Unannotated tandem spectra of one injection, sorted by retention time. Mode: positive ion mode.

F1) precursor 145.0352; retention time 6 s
56.965 5
84.960 100
85.963 2
97.008 6
99.044 2
102.970 28
120.981 15
121.966 6
122.019 69

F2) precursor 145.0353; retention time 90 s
56.965 4
84.960 100
85.963 2
97.008 7
99.044 3
102.970 28
120.981 19
121.966 4
122.019 78
138.992 2

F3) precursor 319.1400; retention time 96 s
57.959 2
70.065 17
96.955 3
159.949 3
261.130 16
319.136 100

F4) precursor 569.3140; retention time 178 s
70.065 14
73.944 2
149.077 3
154.086 6
389.239 4
569.315 100

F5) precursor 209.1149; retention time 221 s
84.960 100
102.970 30
109.936 2
120.981 18
125.986 12
143.997 25
149.059 11
157.993 5
162.006 4
167.977 5
185.987 4
198.839 3

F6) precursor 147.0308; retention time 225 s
62.889 2
64.928 5
83.013 4
83.049 3
84.960 13
88.952 4
97.008 11
120.981 3
122.019 17
123.022 10
123.964 44
124.015 100
142.025 15
147.031 4

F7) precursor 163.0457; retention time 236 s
80.945 13
84.960 50
100.024 4
102.970 14
105.034 33
116.966 39
120.981 9
122.019 3
138.034 4
138.986 3
139.982 86
140.030 100
145.065 3
163.046 59

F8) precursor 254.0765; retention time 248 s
52.036 3
77.008 3
122.020 7
130.088 3
133.065 73
231.061 56
236.066 8
243.054 5
254.077 100

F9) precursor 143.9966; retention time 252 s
56.965 15
70.013 11
79.018 100
81.014 3
84.960 61
88.023 78
97.008 3
97.029 4
102.970 19
120.024 6
120.981 12
121.966 8
122.019 32
134.013 4

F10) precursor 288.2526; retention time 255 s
61.964 4
64.083 4
90.977 50
115.013 5
190.160 23
214.914 6
233.769 5
251.252 6
288.256 100

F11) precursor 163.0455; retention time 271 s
72.937 3
80.945 9
84.960 41
100.024 10
102.970 4
105.034 46
113.964 9
116.966 27
120.981 4
138.034 5
139.982 60
140.030 100
140.972 3
163.046 61

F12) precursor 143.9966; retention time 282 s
56.965 15
62.929 4
70.013 11
79.018 100
84.960 41
88.023 78
97.008 3
97.028 4
102.970 12
103.956 2
120.024 3
120.981 7
121.966 30
122.019 24

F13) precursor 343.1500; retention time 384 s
70.979 2
89.106 3
105.033 74
163.076 100

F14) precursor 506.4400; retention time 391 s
60.947 4
102.091 19
206.835 5
272.850 6
428.333 6
506.441 100

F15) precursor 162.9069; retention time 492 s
96.099 7
105.034 100
111.968 7
113.964 12
117.979 10
121.956 8
122.071 12
123.079 7
140.081 6

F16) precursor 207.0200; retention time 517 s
84.960 3
115.964 100
116.972 5
133.975 49
148.087 4
156.990 7
165.113 6
165.991 7
166.098 3
184.001 14

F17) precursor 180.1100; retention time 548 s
57.935 4
98.961 7
111.968 14
113.964 8
116.972 100
129.979 8
131.974 5
138.103 10
139.087 3
139.988 34
148.962 4
162.103 3
180.113 16

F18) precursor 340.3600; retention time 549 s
86.006 2
88.076 19
162.101 2
265.850 2
340.357 100

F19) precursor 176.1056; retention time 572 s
54.901 48
69.095 43
82.053 53
92.055 51
134.071 100
135.079 100

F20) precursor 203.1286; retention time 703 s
86.097 4
122.071 6
138.056 4
161.083 7
162.103 16
162.907 7
163.086 6
163.098 6
175.098 4
186.103 20
187.098 9
194.996 4
203.131 100

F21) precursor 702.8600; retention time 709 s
56.044 5
69.102 4
90.977 54
102.066 5
136.866 5
158.964 60
226.952 100
275.693 6
294.938 7
352.010 7
359.701 6
362.927 9
492.944 6
519.268 6

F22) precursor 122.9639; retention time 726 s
56.965 33
70.013 17
79.018 100
88.023 35

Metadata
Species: Homo sapiens
Acquired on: Q Exactive
Preparation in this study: Saliva dried, resuspended in 80% methanol-20% water, diluted 5x, injected in 50% MeOH; C18 reverse-phase UHPLC, Thermo Q Exactive, positive ESI, data-dependent MS/MS.
Time: 19:00 h
Material: saliva
Extract: 80% methanol
Data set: SEED - Saliva Dataset
MassIVE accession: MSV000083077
